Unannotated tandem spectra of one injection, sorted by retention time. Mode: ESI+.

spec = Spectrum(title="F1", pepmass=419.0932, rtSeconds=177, peaks=[(102.0898, 6), (115.0375, 12), (123.1160, 19), (131.0017, 9), (145.0491, 27), (149.0131, 14), (159.0678, 11), (161.0133, 4), (167.0210, 5), (187.0345, 7), (189.0083, 5), (195.0309, 8), (202.1076, 100), (203.1124, 17), (207.0182, 4), (216.1241, 33), (228.1227, 7), (231.0181, 8), (245.0331, 5), (249.0297, 12), (249.0555, 10), (251.0702, 6), (263.0439, 5), (267.0414, 9), (271.0508, 6), (279.0684, 12), (295.0605, 36), (296.0660, 7), (297.0775, 16), (305.0510, 9), (323.0561, 59), (324.0594, 10), (345.0520, 5), (415.0338, 5), (416.2301, 13), (417.2343, 7)])

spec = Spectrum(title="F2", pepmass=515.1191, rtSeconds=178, peaks=[(149.0959, 7), (189.1252, 7), (207.1399, 5), (249.0545, 6), (267.0623, 6), (277.0487, 14), (279.0674, 6), (295.0609, 65), (296.0655, 14), (305.0452, 8), (323.0559, 100), (324.0610, 25), (339.0556, 7)])

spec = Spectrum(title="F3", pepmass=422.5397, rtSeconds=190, peaks=[(116.9838, 12), (131.0013, 48), (149.0140, 100), (161.0203, 14), (161.0954, 19), (163.0375, 14), (165.0918, 22), (167.0236, 39), (219.0190, 13), (221.0337, 12), (230.0822, 13), (249.0309, 16), (263.1211, 14), (277.0564, 12), (295.0557, 14)])

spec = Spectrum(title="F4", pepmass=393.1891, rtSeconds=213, peaks=[(133.0546, 6), (202.1112, 5), (393.1886, 100)])

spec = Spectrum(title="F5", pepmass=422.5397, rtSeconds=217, peaks=[(116.9846, 12), (131.0014, 60), (149.0128, 100), (167.0217, 44), (289.9435, 12), (331.0543, 13), (347.0185, 22), (349.0583, 21)])

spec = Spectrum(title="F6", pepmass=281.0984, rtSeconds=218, peaks=[(85.0269, 21), (97.0285, 29), (98.9737, 22), (99.0415, 11), (107.0482, 90), (116.9824, 14), (145.0484, 16), (169.0494, 20), (175.0328, 28), (177.0083, 9), (201.0083, 21), (201.0449, 9), (202.1092, 9), (206.9960, 47), (219.0172, 20), (223.0295, 8), (225.0064, 64), (237.0329, 12), (243.0189, 100), (244.0234, 9), (253.0185, 7), (261.0287, 45)])

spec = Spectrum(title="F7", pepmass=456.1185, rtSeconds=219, peaks=[(85.0253, 7), (97.0270, 8), (107.0480, 26), (109.0277, 4), (127.0402, 6), (145.0511, 5), (169.0486, 5), (238.0501, 8), (243.0159, 7), (247.0578, 13), (275.0927, 8), (295.0264, 5), (297.0739, 11), (313.0381, 25), (314.0431, 4), (331.0497, 100), (332.0536, 17), (333.0540, 4), (349.0597, 92), (350.0656, 21), (373.0594, 5), (391.0737, 6)])

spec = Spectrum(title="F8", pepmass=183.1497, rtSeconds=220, peaks=[(69.0681, 4), (72.0789, 100), (93.0199, 26), (99.0198, 7), (112.0283, 16), (116.9875, 4), (131.0011, 20), (149.0128, 14), (167.0231, 7)])

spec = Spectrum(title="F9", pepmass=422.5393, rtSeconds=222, peaks=[(98.9737, 16), (131.0007, 86), (134.9970, 12), (149.0123, 100), (167.0225, 35), (202.1067, 10), (203.0241, 14), (219.0192, 17), (245.0345, 11)])

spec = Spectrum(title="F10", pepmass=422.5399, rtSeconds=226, peaks=[(98.9728, 15), (100.9889, 8), (112.9893, 16), (131.0011, 65), (149.0118, 100), (153.0097, 8), (167.0234, 48), (221.0318, 14), (223.0449, 9), (239.0460, 11), (307.9893, 10), (317.9980, 8), (351.9468, 10), (377.0244, 8), (393.9675, 9), (413.9808, 11)])

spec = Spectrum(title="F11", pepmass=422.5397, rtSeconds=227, peaks=[(98.9762, 12), (112.9916, 15), (116.9863, 10), (119.0001, 12), (131.0020, 100), (134.9969, 11), (137.0141, 11), (145.0522, 9), (149.0123, 97), (153.0033, 9), (167.0212, 67), (202.1058, 19), (221.0309, 10), (265.0630, 10), (311.9454, 11), (331.9538, 15), (393.9677, 22), (413.9740, 11)])

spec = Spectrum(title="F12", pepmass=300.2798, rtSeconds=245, peaks=[(131.0000, 24), (137.0241, 64), (140.1450, 100), (146.9973, 25), (149.0107, 43), (153.0175, 76), (167.0273, 33), (171.1188, 24), (183.0291, 34), (201.0539, 52), (209.1525, 53), (229.0503, 35), (235.1678, 38), (257.0443, 37)])

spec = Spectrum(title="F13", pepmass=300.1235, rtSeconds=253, peaks=[(130.0674, 7), (131.0071, 5), (131.0727, 18), (144.0813, 15), (145.0484, 7), (145.0871, 7), (146.0968, 32), (149.0125, 7), (153.0169, 10), (164.9850, 4), (172.0771, 5), (190.0863, 100), (191.0904, 7), (229.0475, 11), (240.0670, 5)])

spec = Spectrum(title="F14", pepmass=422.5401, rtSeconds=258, peaks=[(98.9734, 18), (112.9903, 14), (131.0013, 75), (149.0123, 100), (167.0231, 42), (187.0247, 8), (223.0508, 12), (289.9436, 13), (329.9587, 8), (393.9694, 11), (415.9699, 10)])

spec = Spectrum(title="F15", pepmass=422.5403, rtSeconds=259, peaks=[(98.9764, 19), (131.0017, 94), (134.9967, 9), (149.0129, 100), (156.1044, 8), (167.0232, 55), (202.1048, 10), (287.9402, 8), (393.9719, 10), (413.9777, 10), (415.9694, 9)])

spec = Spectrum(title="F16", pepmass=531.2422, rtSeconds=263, peaks=[(292.9899, 5), (365.0110, 7), (383.0208, 6), (399.2032, 11), (531.2431, 100)])

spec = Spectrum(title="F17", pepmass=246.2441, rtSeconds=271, peaks=[(88.0745, 11), (98.9755, 4), (102.0903, 6), (106.0849, 9), (110.9753, 3), (131.0007, 3), (149.0136, 9), (156.9814, 3), (167.0221, 3), (184.2083, 3), (193.0027, 2), (195.0216, 2), (202.2157, 9), (228.2334, 21), (246.2442, 100)])

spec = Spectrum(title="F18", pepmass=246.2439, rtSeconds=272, peaks=[(70.0638, 7), (88.0748, 15), (102.0920, 7), (106.0839, 16), (116.9879, 3), (119.0182, 3), (131.0016, 7), (146.9967, 4), (149.0139, 7), (167.0231, 4), (174.9922, 3), (184.2049, 3), (193.0014, 3), (202.2159, 5), (228.2354, 23), (246.2439, 100)])

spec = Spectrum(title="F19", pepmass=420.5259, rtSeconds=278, peaks=[(98.9742, 20), (112.9900, 11), (131.0009, 59), (149.0114, 100), (167.0225, 63), (189.0116, 9), (221.0349, 15), (239.0464, 10), (277.0586, 11)])

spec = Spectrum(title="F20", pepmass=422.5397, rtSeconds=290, peaks=[(112.9893, 13), (116.9864, 9), (131.0008, 94), (135.0022, 8), (149.0129, 100), (167.0229, 48), (223.0511, 9), (393.9740, 8)])

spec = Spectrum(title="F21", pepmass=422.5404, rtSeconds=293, peaks=[(98.9731, 12), (100.9878, 12), (112.9892, 19), (131.0015, 100), (144.0822, 24), (149.0128, 89), (167.0229, 50), (170.9978, 11), (202.1051, 12), (223.0537, 22), (237.0283, 11), (393.9687, 12)])

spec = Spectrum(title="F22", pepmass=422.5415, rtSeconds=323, peaks=[(112.9907, 13), (131.0017, 70), (149.0118, 100), (167.0221, 54), (205.0405, 8), (221.0311, 9), (393.9666, 9)])

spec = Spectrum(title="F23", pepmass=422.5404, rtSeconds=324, peaks=[(119.0031, 9), (131.0018, 100), (149.0117, 83), (167.0211, 58), (196.1163, 10), (261.0266, 10), (331.9522, 11), (393.9735, 12), (413.9804, 10)])

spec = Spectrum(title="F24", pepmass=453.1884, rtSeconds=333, peaks=[(130.9986, 6), (149.0134, 6), (319.1151, 5), (453.1897, 100)])

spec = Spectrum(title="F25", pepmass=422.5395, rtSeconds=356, peaks=[(98.9735, 19), (131.0009, 61), (149.0130, 100), (167.0206, 59), (223.0494, 14), (239.0457, 12)])

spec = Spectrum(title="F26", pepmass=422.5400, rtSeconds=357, peaks=[(98.9742, 12), (112.9898, 15), (131.0010, 53), (149.0127, 100), (153.0039, 12), (167.0225, 64), (223.0531, 22), (274.9325, 12), (307.9976, 15), (393.9642, 13), (415.9769, 15)])

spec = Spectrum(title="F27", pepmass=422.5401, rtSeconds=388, peaks=[(98.9750, 25), (131.0014, 63), (149.0119, 100), (167.0208, 28), (169.0179, 17), (223.0486, 16)])

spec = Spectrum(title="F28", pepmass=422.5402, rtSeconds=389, peaks=[(131.0013, 100), (149.0134, 85), (167.0235, 96), (185.0331, 17)])

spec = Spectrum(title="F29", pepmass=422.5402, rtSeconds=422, peaks=[(130.9994, 58), (149.0125, 100), (167.0248, 56), (210.9880, 21), (218.9971, 16)])

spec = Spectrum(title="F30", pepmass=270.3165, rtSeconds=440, peaks=[(71.0849, 6), (85.0983, 10), (131.0002, 15), (135.0013, 5), (149.0143, 13), (167.0228, 11), (177.0049, 9), (270.3172, 100)])

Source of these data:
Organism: Malus domestica
Instrument: maXis
Study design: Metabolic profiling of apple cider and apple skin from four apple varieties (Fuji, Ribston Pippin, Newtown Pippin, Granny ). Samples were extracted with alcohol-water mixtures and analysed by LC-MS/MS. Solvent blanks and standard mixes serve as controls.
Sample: strain: Fuji; material: apple cider
